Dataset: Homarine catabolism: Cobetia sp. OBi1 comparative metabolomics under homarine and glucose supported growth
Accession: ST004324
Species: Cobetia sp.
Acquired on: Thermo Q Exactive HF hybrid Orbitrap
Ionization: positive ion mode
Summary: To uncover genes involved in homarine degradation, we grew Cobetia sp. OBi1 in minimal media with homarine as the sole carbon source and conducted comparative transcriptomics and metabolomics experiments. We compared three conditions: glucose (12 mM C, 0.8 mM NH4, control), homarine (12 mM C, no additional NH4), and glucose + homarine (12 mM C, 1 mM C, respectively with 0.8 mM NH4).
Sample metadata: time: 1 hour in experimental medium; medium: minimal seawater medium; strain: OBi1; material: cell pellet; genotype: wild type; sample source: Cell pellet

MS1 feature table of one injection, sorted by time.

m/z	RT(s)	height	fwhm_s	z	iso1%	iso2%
153.090	727	8.5e4	4	-	-	-
339.071	727	6.8e4	13	-	-	-
138.055	727	6.7e4	4	-	-	-
140.082	727	6.2e4	4	-	-	-
102.067	727	6.0e4	4	-	-	-
216.995	727	5.4e4	11	-	-	-
144.066	727	5.3e4	5	-	-	-
89.072	727	5.0e4	14	-	-	-
195.013	727	5.0e4	11	-	-	-
127.051	727	4.7e4	5	-	-	-
176.140	727	4.3e4	103	-	-	-
425.003	727	3.9e4	16	-	-	-
117.066	727	3.8e4	5	-	-	-
68.050	727	3.7e4	5	-	-	-
91.051	727	3.5e4	140	-	-	-
126.066	727	3.3e4	5	-	-	-
131.082	727	3.3e4	5	-	-	-
114.067	727	2.9e4	6	-	-	-
100.051	727	2.8e4	5	-	-	-
89.035	727	2.8e4	5	-	-	-
128.082	727	2.8e4	6	-	-	-
382.131	727	2.8e4	30	-	-	-
136.087	727	2.7e4	5	-	-	-
127.087	727	2.5e4	17	-	-	-
145.097	727	2.4e4	3	-	-	-
156.991	727	2.2e4	28	-	-	-
117.114	727	2.0e4	27	-	-	-
203.103	727	1.7e4	8	-	-	-
153.077	727	1.7e4	6	-	-	-
398.995	727	1.5e4	7	-	-	-
111.081	727	1.2e4	11	-	-	-
170.027	727	1.1e4	17	-	-	-
286.249	727	1.1e4	34	-	-	-
232.969	727	1.0e4	9	-	-	-
65.020	727	8.0e3	14	-	-	-
127.025	728	8.3e4	10	-	-	-
340.042	728	7.9e4	12	1	14	-
315.059	728	4.4e4	13	-	-	-
262.104	728	3.0e4	12	-	-	-
172.025	728	2.8e4	9	-	-	-
